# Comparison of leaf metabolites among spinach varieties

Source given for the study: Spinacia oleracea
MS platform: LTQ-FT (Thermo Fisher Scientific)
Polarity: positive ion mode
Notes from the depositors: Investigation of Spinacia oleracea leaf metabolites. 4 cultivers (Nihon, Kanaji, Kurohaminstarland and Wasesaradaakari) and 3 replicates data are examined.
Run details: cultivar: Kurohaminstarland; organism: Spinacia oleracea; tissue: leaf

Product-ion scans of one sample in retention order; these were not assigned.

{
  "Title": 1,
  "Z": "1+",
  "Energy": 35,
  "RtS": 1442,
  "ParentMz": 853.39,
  "moz": [305.12, 319.05, 321.04, 411.41, 429.48, 434.32, 436.52, 515.31, 529.54, 593.28, 615.21, 650.17, 677.62, 706.04, 721.33, 722.21, 774.22, 821.37, 828.77, 835.29],
  "RelativeIntensity": [13, 19, 22, 98, 22, 9, 13, 7, 45, 29, 34, 25, 34, 15, 16, 23, 14, 27, 100, 59]
}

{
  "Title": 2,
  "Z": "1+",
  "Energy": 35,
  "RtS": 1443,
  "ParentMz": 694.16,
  "moz": [295.45, 380.31, 382.25, 410.32, 428.42, 485.41, 519.00, 537.00, 547.36, 565.41, 573.53, 574.73, 582.33, 588.34, 613.24, 620.66, 630.43, 644.12, 646.87, 662.28, 676.16, 677.21],
  "RelativeIntensity": [4, 5, 4, 7, 10, 8, 5, 4, 25, 15, 4, 5, 5, 11, 5, 8, 6, 18, 7, 8, 100, 5]
}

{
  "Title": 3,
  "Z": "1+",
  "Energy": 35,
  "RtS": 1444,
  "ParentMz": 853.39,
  "moz": [266.69, 285.10, 411.31, 429.50, 557.47, 615.31, 617.07, 653.85, 656.31, 659.45, 672.76, 676.97, 690.63, 691.28, 792.91, 803.15, 821.47, 835.05, 835.70, 838.97],
  "RelativeIntensity": [21, 27, 100, 23, 11, 7, 23, 17, 32, 42, 17, 11, 6, 11, 22, 10, 32, 59, 25, 20]
}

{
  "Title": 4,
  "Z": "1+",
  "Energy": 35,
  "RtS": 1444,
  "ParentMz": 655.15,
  "moz": [314.07, 331.06, 332.15, 347.11, 523.10],
  "RelativeIntensity": [4, 4, 3, 100, 31]
}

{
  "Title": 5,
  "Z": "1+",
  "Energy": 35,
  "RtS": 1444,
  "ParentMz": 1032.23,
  "moz": [1000.42],
  "RelativeIntensity": [100]
}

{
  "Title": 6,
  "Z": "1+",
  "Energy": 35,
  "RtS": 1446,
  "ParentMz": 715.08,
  "moz": [305.04, 332.96, 367.10, 376.95, 409.14, 418.95, 450.94, 468.70, 478.73, 480.75, 490.34, 510.69, 522.93, 532.93, 540.84, 550.90, 582.86, 594.63, 654.74],
  "RelativeIntensity": [10, 5, 24, 4, 36, 4, 11, 9, 3, 8, 3, 3, 16, 7, 32, 10, 81, 17, 100]
}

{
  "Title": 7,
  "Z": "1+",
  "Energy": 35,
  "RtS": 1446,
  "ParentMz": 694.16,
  "moz": [321.02, 335.10, 380.95, 394.30, 405.27, 409.86, 425.20, 427.46, 428.38, 446.15, 505.22, 518.26, 532.14, 563.08, 596.50, 619.08, 634.35, 644.08, 656.79, 661.99, 675.61, 676.26],
  "RelativeIntensity": [26, 12, 12, 24, 12, 12, 14, 35, 29, 31, 12, 75, 15, 18, 14, 19, 22, 20, 20, 100, 24, 77]
}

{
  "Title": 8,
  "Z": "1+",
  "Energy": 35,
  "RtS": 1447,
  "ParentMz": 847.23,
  "moz": [321.13, 332.13, 338.99, 347.17, 389.11, 483.01, 491.06, 509.21, 684.80, 828.90],
  "RelativeIntensity": [6, 11, 8, 100, 21, 3, 12, 5, 4, 9]
}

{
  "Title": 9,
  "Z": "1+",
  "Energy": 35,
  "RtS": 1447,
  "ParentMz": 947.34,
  "moz": [368.90, 681.29, 735.46, 772.41, 784.51, 785.21, 815.57, 885.33, 915.58, 929.28],
  "RelativeIntensity": [40, 63, 25, 28, 86, 51, 60, 75, 100, 42]
}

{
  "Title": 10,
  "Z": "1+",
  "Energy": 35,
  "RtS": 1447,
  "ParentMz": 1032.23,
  "moz": [445.21, 595.27, 603.21, 630.35, 673.34, 722.24, 861.25, 863.30],
  "RelativeIntensity": [88, 20, 100, 14, 24, 33, 87, 88]
}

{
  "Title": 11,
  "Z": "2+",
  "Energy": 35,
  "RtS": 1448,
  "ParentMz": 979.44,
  "moz": [312.09, 723.19, 798.97, 808.30, 817.04, 842.57, 858.58, 876.92, 913.99, 930.29, 936.51, 1131.31, 1257.51, 1261.64, 1415.59],
  "RelativeIntensity": [16, 8, 35, 14, 14, 46, 31, 11, 100, 43, 45, 58, 63, 33, 50]
}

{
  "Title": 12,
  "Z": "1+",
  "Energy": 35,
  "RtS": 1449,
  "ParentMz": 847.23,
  "moz": [332.01, 338.97, 347.15, 389.22, 491.16, 509.10, 829.00],
  "RelativeIntensity": [18, 15, 100, 19, 7, 8, 12]
}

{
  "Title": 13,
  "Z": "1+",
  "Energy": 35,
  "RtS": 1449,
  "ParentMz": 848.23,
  "moz": [290.36, 321.20, 322.20, 331.96, 333.12, 339.15, 339.99, 347.01, 348.15, 389.23, 390.27, 414.21, 491.17, 500.97, 508.54, 509.86, 524.26, 668.24, 685.60, 695.86, 812.08, 829.52],
  "RelativeIntensity": [5, 6, 6, 14, 14, 13, 6, 100, 72, 29, 29, 5, 12, 9, 5, 15, 9, 7, 8, 9, 5, 6]
}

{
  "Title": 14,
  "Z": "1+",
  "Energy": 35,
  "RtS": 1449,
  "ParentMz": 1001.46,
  "moz": [523.00, 633.68, 677.20, 678.39, 705.16, 781.43, 807.69, 832.02, 839.51, 849.44, 867.55, 892.78, 983.27],
  "RelativeIntensity": [19, 17, 13, 21, 18, 62, 36, 11, 50, 42, 88, 100, 10]
}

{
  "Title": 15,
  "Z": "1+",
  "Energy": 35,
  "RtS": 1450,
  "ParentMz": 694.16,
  "moz": [224.24, 278.78, 303.23, 308.33, 321.18, 427.24, 428.30, 446.30, 462.35, 463.56, 523.43, 528.30, 531.36, 569.19, 588.40, 605.84, 626.15, 633.23, 644.13, 662.43, 667.03, 676.49],
  "RelativeIntensity": [19, 22, 21, 20, 45, 23, 67, 33, 50, 44, 21, 19, 20, 56, 18, 30, 47, 19, 40, 100, 41, 79]
}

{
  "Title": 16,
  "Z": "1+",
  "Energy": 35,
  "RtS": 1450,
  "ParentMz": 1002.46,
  "moz": [315.43, 426.98, 487.22, 610.08, 706.57, 808.60, 873.27, 888.74, 908.60, 916.28, 977.11, 984.52, 990.18],
  "RelativeIntensity": [29, 30, 9, 23, 8, 37, 48, 94, 9, 13, 82, 12, 100]
}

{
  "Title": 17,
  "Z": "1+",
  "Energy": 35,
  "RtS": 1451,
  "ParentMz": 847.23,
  "moz": [332.07, 338.16, 339.15, 347.14, 389.16, 483.01, 491.04, 509.10, 652.00, 667.18, 828.78],
  "RelativeIntensity": [8, 3, 8, 100, 18, 3, 4, 9, 4, 4, 5]
}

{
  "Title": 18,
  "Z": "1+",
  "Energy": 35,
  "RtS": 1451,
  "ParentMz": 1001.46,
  "moz": [481.22, 655.47, 663.18, 666.51, 892.66, 920.84, 926.14, 929.30, 953.03, 955.13, 962.92, 969.44, 983.55],
  "RelativeIntensity": [18, 23, 25, 28, 84, 13, 80, 17, 100, 50, 48, 31, 92]
}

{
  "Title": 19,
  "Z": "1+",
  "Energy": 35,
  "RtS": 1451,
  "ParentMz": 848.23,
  "moz": [262.14, 317.04, 322.04, 332.06, 333.19, 339.04, 339.99, 347.05, 348.06, 389.21, 390.04, 484.01, 490.87, 492.17, 639.37, 649.56, 696.79, 700.78, 792.40, 799.36, 812.13, 830.07],
  "RelativeIntensity": [4, 12, 6, 15, 5, 31, 8, 100, 89, 17, 19, 6, 6, 22, 4, 6, 15, 10, 4, 6, 5, 11]
}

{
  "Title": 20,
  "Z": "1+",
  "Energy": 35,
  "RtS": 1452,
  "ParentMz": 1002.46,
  "moz": [312.15, 407.38, 659.41, 663.11, 691.54, 840.50, 916.83, 974.39, 983.97],
  "RelativeIntensity": [7, 27, 31, 26, 17, 10, 100, 42, 96]
}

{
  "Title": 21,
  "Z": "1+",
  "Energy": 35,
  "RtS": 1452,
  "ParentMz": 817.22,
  "moz": [308.53, 309.22, 331.19, 332.07, 347.13, 389.20, 479.19, 491.17, 508.48, 554.37, 655.09, 716.98, 743.44, 750.06, 799.23],
  "RelativeIntensity": [3, 4, 4, 8, 100, 16, 6, 10, 3, 4, 4, 5, 5, 3, 4]
}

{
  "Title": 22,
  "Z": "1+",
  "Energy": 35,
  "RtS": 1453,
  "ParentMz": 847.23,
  "moz": [332.08, 338.89, 347.19, 389.26, 465.31, 491.13, 508.65, 509.31, 564.91, 582.99, 680.33, 708.27, 716.09, 765.71, 772.27, 772.89, 799.37, 820.09, 829.09],
  "RelativeIntensity": [18, 12, 100, 17, 3, 17, 5, 9, 4, 3, 9, 3, 4, 4, 14, 4, 7, 4, 12]
}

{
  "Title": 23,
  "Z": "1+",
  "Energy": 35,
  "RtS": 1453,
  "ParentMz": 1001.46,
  "moz": [361.05, 578.37, 588.32, 645.13, 733.31, 825.18, 835.50, 883.54, 937.69, 964.89, 969.31, 979.37, 983.12, 984.93],
  "RelativeIntensity": [20, 16, 67, 12, 22, 27, 10, 68, 88, 100, 40, 11, 31, 48]
}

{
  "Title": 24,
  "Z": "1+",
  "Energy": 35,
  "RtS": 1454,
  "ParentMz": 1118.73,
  "moz": [800.55, 837.02, 842.60, 871.10, 903.15, 1003.60, 1083.17],
  "RelativeIntensity": [54, 74, 21, 36, 13, 31, 100]
}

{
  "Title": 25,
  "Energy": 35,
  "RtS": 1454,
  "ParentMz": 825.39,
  "moz": [252.08, 302.39, 476.33, 479.21, 487.07, 487.95, 553.29, 620.99, 644.93, 663.38, 670.51, 684.21, 717.67, 729.34, 751.41, 753.31, 755.81, 774.48, 781.50, 785.06, 793.25, 807.34],
  "RelativeIntensity": [12, 16, 11, 12, 14, 27, 35, 11, 26, 16, 12, 18, 15, 29, 18, 10, 24, 84, 50, 26, 22, 100]
}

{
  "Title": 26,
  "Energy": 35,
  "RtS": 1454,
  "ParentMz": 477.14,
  "moz": [301.16, 459.29, 468.29],
  "RelativeIntensity": [100, 6, 3]
}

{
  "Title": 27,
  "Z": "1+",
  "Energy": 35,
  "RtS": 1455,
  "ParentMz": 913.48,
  "moz": [342.29, 349.03, 471.20, 531.38, 562.45, 589.52, 665.23, 693.43, 759.38, 788.84, 805.22, 845.46, 867.08, 880.81, 886.43, 895.05, 895.68],
  "RelativeIntensity": [33, 8, 26, 15, 14, 25, 15, 40, 16, 12, 33, 17, 39, 100, 5, 67, 21]
}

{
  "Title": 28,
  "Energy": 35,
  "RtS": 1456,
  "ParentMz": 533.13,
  "moz": [270.18, 285.06],
  "RelativeIntensity": [5, 100]
}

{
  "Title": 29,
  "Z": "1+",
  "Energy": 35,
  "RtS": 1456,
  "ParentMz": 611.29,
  "moz": [195.11, 196.19, 236.15, 237.19, 365.29, 366.31, 367.18, 368.13, 369.12, 370.14, 397.18, 398.19, 399.19, 436.17, 437.20, 438.18, 448.23, 449.15, 450.13, 578.36, 579.31, 593.22],
  "RelativeIntensity": [14, 7, 8, 7, 6, 9, 9, 6, 6, 9, 40, 73, 86, 7, 14, 10, 17, 70, 100, 8, 40, 8]
}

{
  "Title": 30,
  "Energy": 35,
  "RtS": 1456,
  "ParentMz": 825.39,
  "moz": [441.11, 553.71, 556.90, 593.05, 596.15, 653.61, 662.86, 695.39, 707.38, 711.92, 737.25, 738.27, 751.16, 763.19, 769.64, 780.98, 793.83, 805.35, 807.12, 807.98, 809.21, 811.27],
  "RelativeIntensity": [43, 53, 18, 16, 23, 68, 49, 28, 20, 42, 23, 18, 36, 24, 100, 42, 23, 75, 66, 37, 25, 98]
}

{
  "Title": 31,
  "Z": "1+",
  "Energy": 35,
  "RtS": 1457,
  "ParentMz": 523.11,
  "moz": [347.09],
  "RelativeIntensity": [100]
}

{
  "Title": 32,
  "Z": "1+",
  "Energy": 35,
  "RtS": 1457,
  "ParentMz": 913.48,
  "moz": [486.55, 601.37, 702.94, 704.95, 706.24, 737.18, 740.23, 747.21, 751.35, 806.28, 897.39],
  "RelativeIntensity": [77, 48, 44, 91, 23, 38, 100, 12, 12, 16, 87]
}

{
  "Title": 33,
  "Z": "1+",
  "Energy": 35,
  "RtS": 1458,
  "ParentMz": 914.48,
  "moz": [444.83, 468.42, 477.51, 536.22, 625.23, 688.27, 720.47, 752.40, 761.46, 870.32, 882.49, 890.55, 896.53],
  "RelativeIntensity": [13, 77, 15, 59, 23, 51, 22, 79, 89, 28, 39, 97, 100]
}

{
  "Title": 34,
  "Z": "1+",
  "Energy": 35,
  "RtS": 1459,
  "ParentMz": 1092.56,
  "moz": [346.43, 486.25, 712.45, 714.19, 740.17, 741.30, 777.45, 811.43, 930.16, 945.32, 1074.35],
  "RelativeIntensity": [19, 9, 21, 21, 28, 50, 19, 100, 8, 25, 21]
}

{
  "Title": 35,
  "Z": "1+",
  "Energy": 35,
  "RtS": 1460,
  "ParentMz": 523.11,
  "moz": [347.09],
  "RelativeIntensity": [100]
}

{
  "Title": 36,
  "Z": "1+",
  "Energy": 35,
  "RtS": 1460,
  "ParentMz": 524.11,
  "moz": [347.16, 348.14],
  "RelativeIntensity": [77, 100]
}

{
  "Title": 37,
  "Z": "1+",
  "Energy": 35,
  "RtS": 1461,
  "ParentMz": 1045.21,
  "moz": [326.18, 509.11, 513.51, 655.01, 829.56, 841.30, 1013.38, 1016.82],
  "RelativeIntensity": [39, 89, 18, 19, 100, 43, 41, 42]
}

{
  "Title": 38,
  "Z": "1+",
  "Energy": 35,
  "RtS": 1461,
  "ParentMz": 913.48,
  "moz": [377.30, 588.41, 684.70, 687.60, 796.74, 810.93, 831.03, 869.51, 877.26, 879.39, 881.52],
  "RelativeIntensity": [10, 23, 46, 12, 100, 38, 23, 23, 9, 6, 21]
}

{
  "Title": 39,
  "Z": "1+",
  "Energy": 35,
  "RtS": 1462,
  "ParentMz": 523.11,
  "moz": [347.12],
  "RelativeIntensity": [100]
}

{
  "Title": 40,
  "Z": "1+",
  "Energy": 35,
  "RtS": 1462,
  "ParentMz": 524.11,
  "moz": [347.18, 348.11],
  "RelativeIntensity": [45, 100]
}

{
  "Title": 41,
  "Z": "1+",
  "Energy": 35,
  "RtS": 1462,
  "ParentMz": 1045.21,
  "moz": [470.39, 573.42, 677.40, 813.33, 883.30, 1016.69, 1027.76],
  "RelativeIntensity": [65, 31, 90, 62, 33, 50, 100]
}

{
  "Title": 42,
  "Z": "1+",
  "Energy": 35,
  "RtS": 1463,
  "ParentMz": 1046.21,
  "moz": [473.55, 940.24, 984.42, 1002.28, 1016.55],
  "RelativeIntensity": [16, 76, 10, 20, 100]
}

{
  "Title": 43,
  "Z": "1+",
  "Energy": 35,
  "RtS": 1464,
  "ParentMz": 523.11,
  "moz": [347.07],
  "RelativeIntensity": [100]
}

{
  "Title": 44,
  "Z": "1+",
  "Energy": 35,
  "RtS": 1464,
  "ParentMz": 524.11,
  "moz": [347.09, 348.11],
  "RelativeIntensity": [73, 100]
}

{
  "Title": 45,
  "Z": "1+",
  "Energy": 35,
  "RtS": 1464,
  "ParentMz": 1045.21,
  "moz": [521.45, 686.50, 868.73, 1011.15],
  "RelativeIntensity": [16, 59, 100, 20]
}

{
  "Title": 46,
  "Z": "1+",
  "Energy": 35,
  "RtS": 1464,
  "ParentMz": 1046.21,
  "moz": [852.10, 869.07, 884.44, 978.69, 984.00, 996.18],
  "RelativeIntensity": [20, 18, 59, 77, 42, 100]
}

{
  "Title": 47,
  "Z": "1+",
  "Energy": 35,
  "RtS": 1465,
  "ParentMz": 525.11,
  "moz": [347.08, 348.09, 349.10],
  "RelativeIntensity": [65, 100, 90]
}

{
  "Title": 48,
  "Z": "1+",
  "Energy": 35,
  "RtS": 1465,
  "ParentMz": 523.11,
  "moz": [347.09],
  "RelativeIntensity": [100]
}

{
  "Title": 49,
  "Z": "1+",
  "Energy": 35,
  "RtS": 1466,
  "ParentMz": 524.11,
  "moz": [347.13, 348.11],
  "RelativeIntensity": [100, 88]
}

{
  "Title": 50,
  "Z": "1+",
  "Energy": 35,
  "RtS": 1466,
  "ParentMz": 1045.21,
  "moz": [975.16],
  "RelativeIntensity": [100]
}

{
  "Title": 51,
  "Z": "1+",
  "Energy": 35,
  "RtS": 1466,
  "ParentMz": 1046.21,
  "moz": [524.28, 868.22],
  "RelativeIntensity": [71, 100]
}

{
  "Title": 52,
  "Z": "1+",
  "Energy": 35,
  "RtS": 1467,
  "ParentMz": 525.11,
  "moz": [347.08, 348.10, 349.11],
  "RelativeIntensity": [50, 49, 100]
}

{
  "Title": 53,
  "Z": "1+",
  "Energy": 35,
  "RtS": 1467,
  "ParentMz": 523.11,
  "moz": [347.03],
  "RelativeIntensity": [100]
}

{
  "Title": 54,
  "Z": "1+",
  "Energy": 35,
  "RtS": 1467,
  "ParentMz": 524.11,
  "moz": [347.06, 348.07],
  "RelativeIntensity": [59, 100]
}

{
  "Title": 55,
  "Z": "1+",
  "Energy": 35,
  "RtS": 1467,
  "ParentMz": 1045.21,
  "moz": [504.89, 588.39, 747.27, 902.50],
  "RelativeIntensity": [85, 100, 35, 59]
}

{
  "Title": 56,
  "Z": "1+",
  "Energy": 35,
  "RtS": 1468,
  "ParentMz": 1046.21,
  "moz": [659.11, 796.51, 899.74],
  "RelativeIntensity": [85, 100, 42]
}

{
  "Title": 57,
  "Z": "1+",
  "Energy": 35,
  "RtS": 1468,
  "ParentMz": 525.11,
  "moz": [347.11, 348.09, 349.11],
  "RelativeIntensity": [45, 43, 100]
}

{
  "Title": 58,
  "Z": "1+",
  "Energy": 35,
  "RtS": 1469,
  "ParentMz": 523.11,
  "moz": [347.11],
  "RelativeIntensity": [100]
}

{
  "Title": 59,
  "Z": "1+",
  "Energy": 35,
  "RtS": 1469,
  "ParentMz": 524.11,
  "moz": [347.06, 348.08],
  "RelativeIntensity": [45, 100]
}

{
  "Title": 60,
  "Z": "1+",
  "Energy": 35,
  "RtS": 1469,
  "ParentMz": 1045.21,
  "moz": [1027.57],
  "RelativeIntensity": [100]
}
